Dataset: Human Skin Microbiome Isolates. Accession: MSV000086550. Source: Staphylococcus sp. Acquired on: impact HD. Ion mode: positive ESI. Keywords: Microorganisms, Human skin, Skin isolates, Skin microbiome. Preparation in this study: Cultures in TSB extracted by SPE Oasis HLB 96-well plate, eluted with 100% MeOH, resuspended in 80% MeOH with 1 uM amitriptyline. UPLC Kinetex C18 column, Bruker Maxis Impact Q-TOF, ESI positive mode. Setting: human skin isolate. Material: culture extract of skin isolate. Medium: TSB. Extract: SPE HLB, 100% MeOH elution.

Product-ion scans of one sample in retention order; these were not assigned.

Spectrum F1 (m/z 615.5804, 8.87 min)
BEGIN PEAKS
615.5787: 10000
613.5625: 279
END PEAKS

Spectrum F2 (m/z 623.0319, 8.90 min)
BEGIN PEAKS
623.0328: 7904
558.0182: 3384
541.0070: 1058
540.0050: 10000
477.9851: 4671
475.9907: 1903
457.9771: 760
455.9806: 2381
415.9644: 1898
413.9668: 1245
393.9616: 2360
351.9551: 806
331.9445: 1118
289.9339: 790
END PEAKS

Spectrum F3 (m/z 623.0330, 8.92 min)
BEGIN PEAKS
623.0316: 9286
558.0155: 2870
540.0019: 10000
477.9867: 3914
475.9926: 1890
457.9822: 1029
455.9820: 1496
415.9692: 1366
413.9687: 1504
393.9628: 2265
352.9348: 910
351.9484: 876
331.9449: 1296
125.9624: 732
END PEAKS

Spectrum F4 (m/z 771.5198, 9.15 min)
BEGIN PEAKS
771.5160: 1573
604.5328: 299
603.5330: 920
599.5047: 650
579.5288: 539
578.5388: 447
577.5140: 1112
339.2799: 281
243.9261: 321
226.9310: 787
195.9841: 554
194.9809: 10000
158.9400: 565
END PEAKS

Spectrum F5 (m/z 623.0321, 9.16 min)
BEGIN PEAKS
623.0309: 9576
558.0153: 3630
541.0039: 983
540.0028: 10000
477.9844: 3858
475.9892: 2282
457.9805: 769
455.9823: 2301
415.9651: 1127
413.9705: 1735
393.9647: 2249
373.9596: 593
351.9479: 874
331.9427: 1727
END PEAKS

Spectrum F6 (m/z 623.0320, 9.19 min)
BEGIN PEAKS
623.0319: 10000
558.0131: 3640
541.0051: 1141
540.0032: 9782
477.9860: 4254
475.9900: 2072
457.9781: 850
455.9822: 2232
415.9662: 1268
413.9684: 1683
393.9630: 2459
351.9510: 935
331.9428: 1314
329.9492: 589
END PEAKS

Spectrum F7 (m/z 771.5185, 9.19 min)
BEGIN PEAKS
771.5135: 1499
769.4946: 228
603.5301: 623
599.5033: 383
579.5319: 336
578.5207: 734
577.5175: 1641
226.9333: 878
195.9841: 385
194.9819: 10000
176.9666: 356
158.9395: 586
107.9354: 206
END PEAKS

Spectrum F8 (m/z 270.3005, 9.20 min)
BEGIN PEAKS
270.3004: 10000
254.2319: 440
230.1177: 470
226.2341: 440
213.0907: 529
212.2206: 828
189.0936: 417
186.1991: 4492
172.0603: 511
148.0599: 999
102.0934: 693
END PEAKS

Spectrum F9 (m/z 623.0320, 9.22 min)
BEGIN PEAKS
623.0310: 9473
558.0153: 3727
540.0031: 10000
477.9840: 4311
475.9870: 2337
457.9746: 1097
455.9813: 1959
415.9658: 1765
413.9709: 1368
393.9621: 2916
351.9496: 953
331.9451: 951
291.9255: 738
289.9292: 868
END PEAKS

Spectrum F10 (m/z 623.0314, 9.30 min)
BEGIN PEAKS
623.0323: 7437
558.0158: 3114
541.0057: 798
540.0038: 10000
477.9866: 3575
475.9886: 2507
457.9755: 528
455.9828: 2151
415.9652: 1256
413.9689: 1210
393.9622: 1910
351.9499: 708
331.9422: 983
287.9328: 558
END PEAKS

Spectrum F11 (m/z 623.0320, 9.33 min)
BEGIN PEAKS
623.0321: 8924
558.0146: 3571
541.0048: 856
540.0038: 10000
477.9844: 3637
475.9898: 2337
457.9800: 513
455.9824: 1617
415.9659: 1361
413.9700: 1144
393.9636: 1993
351.9512: 862
331.9440: 1156
289.9294: 713
END PEAKS

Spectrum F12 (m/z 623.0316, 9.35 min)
BEGIN PEAKS
623.0312: 8084
558.0134: 3697
541.0074: 834
540.0038: 10000
477.9842: 3892
475.9890: 2107
455.9816: 1900
415.9675: 1354
413.9708: 1602
393.9638: 2167
351.9495: 821
331.9425: 1489
289.9299: 880
269.9211: 674
END PEAKS

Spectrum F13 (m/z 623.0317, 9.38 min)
BEGIN PEAKS
623.0317: 7549
558.0146: 3147
541.0060: 1063
540.0044: 10000
477.9853: 3678
475.9890: 2037
457.9784: 634
455.9822: 2121
415.9655: 1499
413.9695: 1284
393.9626: 2222
351.9517: 861
331.9424: 1309
289.9311: 833
END PEAKS

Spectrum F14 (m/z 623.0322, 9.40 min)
BEGIN PEAKS
623.0315: 8114
558.0153: 3257
541.0065: 911
540.0042: 10000
477.9852: 3776
475.9899: 2159
455.9814: 2041
415.9649: 1414
413.9703: 1505
393.9630: 2438
353.9453: 593
351.9514: 1029
331.9434: 1617
289.9311: 716
END PEAKS

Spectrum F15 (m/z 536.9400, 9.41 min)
BEGIN PEAKS
389.1808: 1118
264.1272: 2053
263.1240: 10000
240.1146: 1285
226.1365: 2208
217.1135: 1378
197.1086: 1035
169.1089: 2108
166.0632: 1176
136.0481: 1382
129.0735: 2622
120.0504: 1405
84.0452: 1604
70.0265: 2832
END PEAKS

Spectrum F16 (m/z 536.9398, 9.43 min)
BEGIN PEAKS
389.1760: 2505
264.1254: 1782
263.1227: 10000
240.1174: 1570
226.1367: 2466
217.1157: 1691
197.1078: 1639
169.1099: 3413
166.0621: 1168
136.0476: 1444
129.0731: 5317
120.0480: 1311
84.0445: 2410
70.0266: 2742
END PEAKS

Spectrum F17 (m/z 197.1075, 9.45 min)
BEGIN PEAKS
173.9602: 1886
168.9559: 1449
155.9482: 2295
154.0473: 2004
150.9423: 9009
149.9188: 1277
142.9260: 2808
132.9298: 10000
116.9404: 1259
114.9169: 1483
111.9522: 1030
98.0265: 1158
72.8990: 2129
70.9190: 1555
END PEAKS

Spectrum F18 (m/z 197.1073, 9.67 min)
BEGIN PEAKS
197.1080: 3118
169.1084: 1550
155.9476: 2428
154.0473: 8560
153.0382: 2050
150.9432: 10000
142.9265: 1644
132.9300: 9775
124.0818: 3799
100.0428: 1962
98.9417: 2822
98.0265: 5601
72.8992: 2927
70.0259: 2805
END PEAKS

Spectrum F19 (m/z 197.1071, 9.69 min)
BEGIN PEAKS
197.1077: 3196
169.1079: 2024
155.9489: 1648
154.0472: 7275
150.9428: 10000
141.1118: 1588
132.9298: 8428
124.0813: 3228
114.9171: 1593
98.0258: 2891
72.8985: 2205
72.0431: 1588
70.9185: 2661
70.0271: 2720
END PEAKS

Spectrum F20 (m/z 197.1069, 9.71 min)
BEGIN PEAKS
197.1084: 3201
169.1100: 2688
155.9484: 2123
154.0482: 10000
153.0412: 1476
150.9427: 9399
142.9265: 2417
132.9296: 7197
124.0827: 4094
114.9159: 1465
98.9417: 1627
98.0262: 4866
72.8986: 2227
70.0267: 3896
END PEAKS

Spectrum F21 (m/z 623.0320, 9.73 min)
BEGIN PEAKS
623.0311: 8808
558.0147: 3349
541.0077: 956
540.0037: 10000
477.9844: 4037
475.9892: 2357
457.9784: 662
455.9827: 2176
415.9651: 1449
413.9708: 1547
393.9626: 2467
351.9504: 925
331.9434: 1198
289.9301: 808
END PEAKS

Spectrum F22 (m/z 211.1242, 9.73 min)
BEGIN PEAKS
211.1242: 6982
183.1266: 2612
164.9578: 1272
154.0474: 10000
153.0394: 2308
138.0995: 5728
134.9950: 1241
130.9730: 1470
122.9930: 2661
114.0603: 3877
98.0263: 3765
86.0611: 1494
72.0064: 1432
70.0262: 4272
END PEAKS

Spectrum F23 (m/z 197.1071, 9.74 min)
BEGIN PEAKS
197.1081: 4722
173.9624: 1705
169.1088: 2632
155.9487: 1910
154.0477: 9678
153.0389: 2234
150.9420: 6792
142.9248: 1730
132.9297: 10000
124.0824: 4390
98.9414: 2289
98.0261: 3843
72.8995: 3237
70.0263: 2312
END PEAKS

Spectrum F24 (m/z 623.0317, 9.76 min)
BEGIN PEAKS
623.0315: 8265
558.0150: 3149
541.0051: 797
540.0034: 10000
477.9842: 3874
475.9887: 2337
457.9780: 683
455.9817: 2319
415.9659: 1329
413.9696: 1522
393.9624: 2627
351.9496: 967
331.9434: 1286
289.9290: 820
END PEAKS

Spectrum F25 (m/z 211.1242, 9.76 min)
BEGIN PEAKS
211.1237: 10000
183.1254: 3242
164.9584: 1763
154.0473: 8535
153.0397: 1963
138.1006: 7163
134.9955: 1853
130.9746: 1499
122.9937: 2554
114.0600: 3848
98.0264: 5229
86.0605: 2915
72.0063: 1248
70.0265: 4897
END PEAKS

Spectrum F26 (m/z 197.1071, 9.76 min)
BEGIN PEAKS
197.1070: 3625
169.1099: 3225
154.0476: 10000
150.9422: 6606
141.1093: 2133
132.9302: 6997
124.9890: 1338
124.0820: 4260
114.9165: 1194
100.0427: 1786
98.0266: 4224
72.8981: 1758
72.0421: 1805
70.0264: 4314
END PEAKS

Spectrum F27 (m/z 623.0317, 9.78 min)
BEGIN PEAKS
623.0310: 8163
558.0152: 3253
541.0071: 918
540.0037: 10000
477.9845: 4009
475.9899: 2158
457.9780: 690
455.9819: 2239
415.9650: 1464
413.9701: 1558
393.9630: 2504
351.9498: 1043
331.9426: 1355
289.9292: 760
END PEAKS

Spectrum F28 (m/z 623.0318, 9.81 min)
BEGIN PEAKS
623.0310: 8586
558.0146: 3399
541.0059: 867
540.0036: 10000
477.9845: 4236
475.9896: 2673
457.9773: 678
455.9817: 2302
415.9664: 1428
413.9701: 1521
393.9626: 2586
351.9503: 999
331.9428: 1457
289.9295: 755
END PEAKS

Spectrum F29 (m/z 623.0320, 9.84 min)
BEGIN PEAKS
623.0317: 8085
558.0159: 3490
541.0048: 876
540.0038: 10000
477.9850: 4155
475.9885: 2388
457.9782: 629
455.9817: 2199
415.9664: 1364
413.9703: 1470
393.9629: 2474
351.9496: 1052
331.9421: 1449
289.9296: 766
END PEAKS
